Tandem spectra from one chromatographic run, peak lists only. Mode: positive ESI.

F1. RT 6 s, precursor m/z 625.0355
393.9695 = 22; 455.9867 = 21; 475.9929 = 27; 477.9884 = 45; 540.0057 = 115; 558.0149 = 41; 622.0287 = 999; 623.0318 = 179

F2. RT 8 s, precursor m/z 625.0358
393.9709 = 22; 455.9874 = 22; 475.9936 = 28; 477.9895 = 46; 540.0057 = 120; 558.0172 = 42; 622.0290 = 999; 623.0315 = 176

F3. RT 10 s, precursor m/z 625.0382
393.9690 = 28; 455.9890 = 26; 475.9939 = 29; 477.9898 = 52; 540.0058 = 126; 558.0162 = 43; 622.0292 = 999; 623.0311 = 174

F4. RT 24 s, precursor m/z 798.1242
160.0756 = 999; 161.0787 = 141; 177.1021 = 199; 178.1049 = 24; 622.0290 = 210; 623.0341 = 31

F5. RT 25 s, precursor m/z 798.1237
160.0754 = 999; 161.0788 = 130; 177.1022 = 157; 178.1044 = 25; 622.0292 = 199; 623.0342 = 31

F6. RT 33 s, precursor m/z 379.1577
84.0474 = 28; 130.0507 = 42; 131.0540 = 36; 144.0111 = 29; 162.0237 = 64; 217.1022 = 121; 261.1288 = 41; 283.1049 = 31; 301.1247 = 29; 379.1577 = 999

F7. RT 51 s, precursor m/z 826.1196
188.0702 = 239; 189.0729 = 42; 205.0964 = 111; 622.0287 = 999; 623.0321 = 135; 624.0331 = 26

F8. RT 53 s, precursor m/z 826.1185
146.0595 = 28; 188.0701 = 267; 189.0729 = 25; 205.0965 = 122; 206.0990 = 25; 622.0294 = 999; 623.0320 = 164; 624.0338 = 25

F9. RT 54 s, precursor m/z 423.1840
188.0698 = 15; 261.1308 = 120; 262.1320 = 25; 265.1051 = 16; 421.1738 = 34; 423.1833 = 999

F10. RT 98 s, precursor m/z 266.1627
112.1103 = 192; 123.0438 = 999; 124.0477 = 50; 129.1407 = 60; 137.0560 = 32; 165.0570 = 70; 222.1113 = 230

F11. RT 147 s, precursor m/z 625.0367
393.9690 = 27; 455.9866 = 21; 475.9936 = 28; 477.9890 = 46; 540.0054 = 111; 558.0161 = 38; 622.0287 = 999; 623.0315 = 181

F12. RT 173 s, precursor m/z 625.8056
393.9703 = 43; 455.9890 = 38; 475.9930 = 34; 477.9899 = 48; 540.0069 = 125; 541.0088 = 90; 558.0146 = 42; 622.0298 = 559; 623.0327 = 999; 624.0339 = 154

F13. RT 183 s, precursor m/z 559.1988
309.0904 = 60; 337.0922 = 54; 347.0904 = 157; 389.1051 = 302; 471.1458 = 371; 513.1580 = 999; 514.1570 = 122; 515.1750 = 85; 557.1464 = 764; 559.1979 = 873

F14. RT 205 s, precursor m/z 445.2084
135.0226 = 67; 152.0566 = 999; 163.0399 = 236; 177.0526 = 297; 181.0678 = 73; 203.0548 = 55; 262.1424 = 83; 407.1573 = 71; 442.2007 = 101; 443.2100 = 60

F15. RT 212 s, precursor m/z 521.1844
271.0797 = 401; 273.1316 = 93; 389.1119 = 56; 435.1818 = 197; 436.1866 = 52; 459.1842 = 56; 477.1929 = 999; 478.1981 = 312; 479.1974 = 67; 521.1838 = 891

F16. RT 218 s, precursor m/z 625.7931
457.2056 = 189; 457.7081 = 106; 535.7610 = 497; 536.2615 = 314; 540.0027 = 106; 541.0107 = 98; 616.7872 = 98; 622.0287 = 543; 623.0319 = 999; 624.0355 = 187

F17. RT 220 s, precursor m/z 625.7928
455.9881 = 37; 477.9899 = 49; 478.9919 = 36; 535.7620 = 55; 540.0065 = 96; 541.0096 = 93; 558.0154 = 42; 622.0280 = 539; 623.0322 = 999; 624.0342 = 199

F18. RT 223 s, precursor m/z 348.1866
98.9762 = 99; 123.0438 = 631; 143.0011 = 88; 189.0091 = 83; 203.0126 = 91; 222.1127 = 479; 293.1839 = 147; 303.0502 = 999; 304.0546 = 187; 340.9973 = 188

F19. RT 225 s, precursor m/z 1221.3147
129.0540 = 27; 147.0643 = 24; 303.0495 = 999; 304.0526 = 167; 305.0551 = 22; 465.1029 = 175; 466.1046 = 38; 611.1572 = 29

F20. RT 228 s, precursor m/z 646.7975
135.0802 = 299; 149.0955 = 238; 273.2214 = 173; 457.2060 = 999; 457.7071 = 434; 512.2422 = 238; 526.7581 = 322; 527.2564 = 188; 542.2527 = 166; 556.7654 = 268

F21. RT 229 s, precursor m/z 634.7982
457.2051 = 370; 457.7072 = 225; 535.7617 = 999; 536.2628 = 586; 536.7649 = 208; 544.7658 = 123; 616.7880 = 184; 617.2892 = 139; 625.7918 = 206; 626.2955 = 178

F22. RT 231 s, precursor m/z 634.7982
457.2022 = 459; 457.7073 = 326; 535.7625 = 999; 536.2638 = 740; 536.7623 = 325; 616.7832 = 208; 617.2870 = 225; 625.7962 = 382; 626.2951 = 154; 633.1458 = 171

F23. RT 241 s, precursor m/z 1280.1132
1030.5243 = 39; 1090.5447 = 43; 1091.5449 = 27; 1210.5867 = 232; 1211.5909 = 136; 1212.5941 = 54; 1270.6083 = 999; 1271.6111 = 683; 1272.6136 = 288; 1273.6168 = 99

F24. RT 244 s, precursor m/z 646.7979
457.2051 = 379; 526.7556 = 472; 527.2566 = 270; 535.7607 = 999; 536.2631 = 570; 565.7708 = 245; 592.3842 = 204; 616.7867 = 460; 617.2892 = 360; 646.7979 = 444

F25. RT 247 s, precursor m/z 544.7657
161.1329 = 104; 255.2104 = 68; 430.3320 = 124; 457.2051 = 573; 457.7067 = 303; 458.2069 = 77; 527.7628 = 83; 535.7610 = 999; 536.2623 = 635; 536.7631 = 214

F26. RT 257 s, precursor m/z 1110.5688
576.3900 = 139; 636.4092 = 239; 637.4125 = 104; 1032.5371 = 762; 1033.5400 = 396; 1034.5411 = 128; 1092.5580 = 999; 1093.5619 = 688; 1094.5638 = 235; 1095.5731 = 59

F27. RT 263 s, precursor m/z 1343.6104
273.2204 = 257; 295.1009 = 155; 399.3257 = 251; 413.3046 = 999; 414.3090 = 241; 415.3210 = 458; 417.3367 = 724; 418.3401 = 195; 575.3607 = 223; 579.3901 = 258

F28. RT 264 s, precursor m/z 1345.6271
163.0597 = 45; 273.2207 = 42; 295.1025 = 64; 413.3055 = 40; 415.3210 = 999; 416.3242 = 297; 417.3339 = 161; 418.3393 = 40; 577.3735 = 141; 578.3792 = 42

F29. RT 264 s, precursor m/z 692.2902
145.0498 = 215; 383.1896 = 210; 404.1963 = 186; 464.2188 = 317; 464.7173 = 162; 465.2249 = 151; 626.2673 = 234; 626.7696 = 256; 627.2756 = 173; 692.2908 = 999

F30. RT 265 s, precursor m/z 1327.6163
163.0599 = 86; 295.1023 = 98; 325.1124 = 69; 415.3205 = 999; 416.3247 = 287; 417.3354 = 361; 418.3391 = 88; 577.3740 = 161; 579.3885 = 137; 709.4148 = 59

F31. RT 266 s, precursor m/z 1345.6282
163.0616 = 42; 295.1039 = 93; 325.1099 = 43; 401.3426 = 75; 415.3207 = 999; 416.3237 = 366; 417.3343 = 148; 419.3526 = 55; 577.3727 = 126; 578.3802 = 50

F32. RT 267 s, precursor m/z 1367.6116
163.0602 = 171; 273.2195 = 156; 325.1161 = 231; 415.3205 = 267; 416.3203 = 200; 417.3374 = 999; 418.3409 = 254; 579.3847 = 412; 580.3956 = 208; 1367.6111 = 939

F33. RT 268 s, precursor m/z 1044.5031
140.1069 = 194; 145.0488 = 88; 163.0575 = 95; 255.2069 = 156; 273.2222 = 88; 1027.5028 = 185; 1028.5255 = 155; 1030.5227 = 120; 1031.5380 = 69; 1044.5068 = 999

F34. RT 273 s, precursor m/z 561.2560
255.2100 = 531; 256.2132 = 153; 279.0380 = 138; 363.0585 = 259; 381.0706 = 143; 423.0822 = 999; 424.0848 = 194; 441.0914 = 838; 471.2303 = 122; 561.2583 = 226

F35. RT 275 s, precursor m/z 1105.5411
145.0484 = 38; 163.0611 = 54; 273.2195 = 56; 325.1156 = 45; 417.3337 = 37; 579.3839 = 28; 650.4018 = 27; 1065.5416 = 40; 1103.5189 = 84; 1105.5421 = 999

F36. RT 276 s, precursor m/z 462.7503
147.1221 = 41; 161.1307 = 106; 255.2107 = 38; 391.1858 = 209; 391.6847 = 74; 416.3555 = 132; 417.3601 = 63; 453.7461 = 168; 454.2414 = 124; 462.7509 = 999

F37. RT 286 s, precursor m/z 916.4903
163.0559 = 68; 253.1967 = 53; 299.1094 = 208; 412.3207 = 101; 430.3318 = 106; 431.3374 = 53; 916.4901 = 999

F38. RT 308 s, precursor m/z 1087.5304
417.3386 = 51; 1087.5298 = 999

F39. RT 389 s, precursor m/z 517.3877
86.0985 = 27; 104.1072 = 199; 125.0002 = 83; 146.9804 = 27; 184.0727 = 999; 185.0793 = 44; 258.1122 = 28; 335.2601 = 50; 500.3172 = 47; 517.3860 = 39

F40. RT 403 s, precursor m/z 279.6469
104.1103 = 139; 124.9988 = 480; 136.9309 = 242; 147.0449 = 193; 154.9421 = 172; 162.9480 = 166; 172.9515 = 143; 180.9576 = 187; 184.0736 = 999; 240.0970 = 314

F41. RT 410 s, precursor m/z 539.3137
86.0974 = 59; 104.1084 = 162; 146.9808 = 259; 337.2705 = 144; 439.2206 = 70; 483.2478 = 999; 484.2509 = 237

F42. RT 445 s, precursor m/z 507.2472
124.9369 = 160; 170.9794 = 559; 227.0062 = 46; 325.2162 = 38; 433.2192 = 38; 461.2042 = 155; 507.2466 = 999

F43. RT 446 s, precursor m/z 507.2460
124.9360 = 127; 142.9474 = 51; 170.9777 = 350; 227.0071 = 62; 325.2127 = 70; 461.2051 = 74; 507.2466 = 999

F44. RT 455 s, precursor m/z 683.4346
507.2450 = 28; 683.4334 = 999

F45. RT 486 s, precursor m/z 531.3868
160.0747 = 201; 511.3927 = 65; 531.3848 = 999

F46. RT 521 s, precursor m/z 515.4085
146.0594 = 36; 160.0751 = 999; 161.0783 = 116; 496.3785 = 56; 513.4018 = 58; 515.4062 = 625

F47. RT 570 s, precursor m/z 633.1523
357.0673 = 34; 633.1500 = 999

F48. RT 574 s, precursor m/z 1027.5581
681.3602 = 33; 682.3555 = 30; 959.5727 = 999; 960.5693 = 530; 961.5771 = 182; 962.5702 = 36

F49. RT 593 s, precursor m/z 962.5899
681.3474 = 69; 682.3453 = 24; 683.3615 = 97; 684.3660 = 24; 736.5349 = 19; 760.4824 = 15; 799.5270 = 17; 962.5895 = 999

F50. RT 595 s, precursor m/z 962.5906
681.3500 = 75; 682.3434 = 31; 683.3629 = 83; 684.3582 = 26; 736.5353 = 134; 737.5311 = 33; 760.4886 = 28; 799.5294 = 22; 800.5347 = 20; 962.5892 = 999

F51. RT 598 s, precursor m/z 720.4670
148.9969 = 171; 239.2385 = 71; 263.2371 = 72; 575.5042 = 274; 576.5081 = 999; 577.5124 = 340; 597.4821 = 87; 599.5032 = 156; 621.4876 = 129; 622.4913 = 81

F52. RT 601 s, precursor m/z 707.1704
200.9532 = 55; 707.1693 = 999

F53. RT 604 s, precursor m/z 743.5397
148.9978 = 234; 195.0038 = 158; 306.2778 = 140; 461.2029 = 251; 599.4957 = 179; 601.5184 = 999; 602.5231 = 253; 603.5272 = 156; 621.4869 = 172; 741.4472 = 650

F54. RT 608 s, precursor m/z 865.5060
519.2961 = 95; 520.3025 = 57; 745.4834 = 53; 797.5189 = 999; 798.5201 = 459; 799.5217 = 138; 804.5555 = 77; 805.5431 = 34; 819.4990 = 36; 820.5062 = 45

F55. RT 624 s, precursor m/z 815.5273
148.9969 = 94; 216.9205 = 61; 377.2634 = 120; 691.5306 = 97; 692.5257 = 50; 745.4806 = 161; 746.4835 = 123; 815.5270 = 999

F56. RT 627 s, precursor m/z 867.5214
226.9501 = 28; 519.2910 = 65; 521.3047 = 46; 559.2852 = 47; 745.4762 = 55; 799.5328 = 999; 800.5361 = 486; 801.5413 = 179; 804.5562 = 47; 821.5146 = 34

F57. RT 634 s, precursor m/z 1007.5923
939.6050 = 999; 940.6046 = 622; 941.6048 = 206; 942.6191 = 39

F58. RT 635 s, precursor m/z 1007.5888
659.3704 = 35; 683.3723 = 45; 939.6036 = 999; 940.6060 = 532; 941.6151 = 247; 961.5786 = 44

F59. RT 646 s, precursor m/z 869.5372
299.0700 = 27; 521.3074 = 113; 561.3005 = 30; 745.4785 = 23; 801.5488 = 999; 802.5525 = 599; 802.6520 = 22; 803.5587 = 135; 804.5609 = 47; 823.5381 = 20

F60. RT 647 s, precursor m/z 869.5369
521.3099 = 74; 522.3127 = 26; 561.2985 = 25; 745.4600 = 25; 801.5488 = 999; 802.5529 = 620; 803.5541 = 151; 804.5579 = 47; 823.5259 = 22; 824.5457 = 30

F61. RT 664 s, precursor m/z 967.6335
226.9551 = 33; 295.8949 = 29; 967.6339 = 999

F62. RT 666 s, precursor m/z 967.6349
226.9564 = 36; 683.3408 = 32; 777.5441 = 75; 778.5549 = 50; 967.6320 = 999

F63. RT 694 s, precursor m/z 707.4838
200.9529 = 39; 639.4950 = 999; 640.4977 = 505; 641.4985 = 165; 705.4700 = 37

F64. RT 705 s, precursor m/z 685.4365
685.4360 = 999

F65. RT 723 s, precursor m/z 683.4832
263.9577 = 28; 615.4948 = 999; 615.5737 = 26; 616.5016 = 474; 617.4949 = 110

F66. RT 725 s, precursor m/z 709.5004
87.9790 = 38; 295.8968 = 38; 317.8784 = 52; 337.2732 = 40; 641.5106 = 999; 642.5149 = 490; 643.5126 = 72; 705.7974 = 152; 706.1370 = 137; 706.4715 = 62

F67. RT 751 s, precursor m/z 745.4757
148.9995 = 101; 301.2085 = 71; 325.2103 = 66; 465.2419 = 100; 467.2490 = 95; 489.2351 = 104; 623.5089 = 102; 742.4891 = 60; 743.4614 = 88; 745.4760 = 999

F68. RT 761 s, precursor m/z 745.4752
148.9970 = 177; 170.9791 = 82; 226.9558 = 81; 301.2134 = 131; 467.2538 = 88; 489.2336 = 104; 623.4987 = 78; 624.5020 = 71; 743.4588 = 105; 745.4740 = 999

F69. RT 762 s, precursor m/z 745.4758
148.9963 = 134; 325.2078 = 56; 467.2472 = 76; 468.2584 = 62; 489.2330 = 102; 617.5179 = 53; 621.4755 = 44; 623.5024 = 52; 743.4653 = 41; 745.4752 = 999

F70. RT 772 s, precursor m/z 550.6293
550.5099 = 45; 550.6282 = 999

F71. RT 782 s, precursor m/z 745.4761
148.9953 = 77; 301.2104 = 95; 325.2144 = 45; 467.2549 = 103; 489.2323 = 88; 599.5018 = 44; 621.4835 = 62; 709.3801 = 236; 743.4576 = 83; 745.4759 = 999

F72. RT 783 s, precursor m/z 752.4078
148.9975 = 251; 601.5195 = 81; 623.5049 = 174; 624.5085 = 85; 709.3793 = 999; 710.3851 = 394; 711.3798 = 360; 712.3834 = 241; 749.5110 = 234; 750.5153 = 180

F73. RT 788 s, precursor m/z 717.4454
437.2018 = 168; 438.2140 = 66; 461.2016 = 257; 462.2017 = 78; 573.4856 = 96; 575.5046 = 693; 576.5060 = 213; 599.5108 = 64; 619.4662 = 61; 717.4431 = 999

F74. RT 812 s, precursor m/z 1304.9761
622.0280 = 82; 681.9529 = 48; 701.9644 = 999; 702.9669 = 146; 703.9603 = 411; 711.9617 = 50; 713.9557 = 80; 1304.9751 = 58

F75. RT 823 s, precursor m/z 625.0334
393.9722 = 20; 455.9868 = 23; 475.9920 = 23; 477.9898 = 38; 540.0056 = 100; 558.0174 = 36; 622.0287 = 999; 623.0317 = 178

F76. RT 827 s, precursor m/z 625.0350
393.9695 = 23; 475.9942 = 27; 477.9897 = 44; 540.0052 = 112; 558.0153 = 39; 622.0288 = 999; 623.0316 = 189

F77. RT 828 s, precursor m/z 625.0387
393.9700 = 23; 455.9865 = 21; 475.9933 = 26; 477.9896 = 43; 540.0066 = 114; 558.0164 = 36; 622.0286 = 999; 623.0315 = 181

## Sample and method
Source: Solanum lycopersicum
Acquired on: maXis
Setting: Grocery Store
Method: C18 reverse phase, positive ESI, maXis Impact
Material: tomato fruit
Treatment: fresh
Strain: cherry tomato
Extract: ethanol-water (19:1)
Time: day 5
Organic: yes
Title: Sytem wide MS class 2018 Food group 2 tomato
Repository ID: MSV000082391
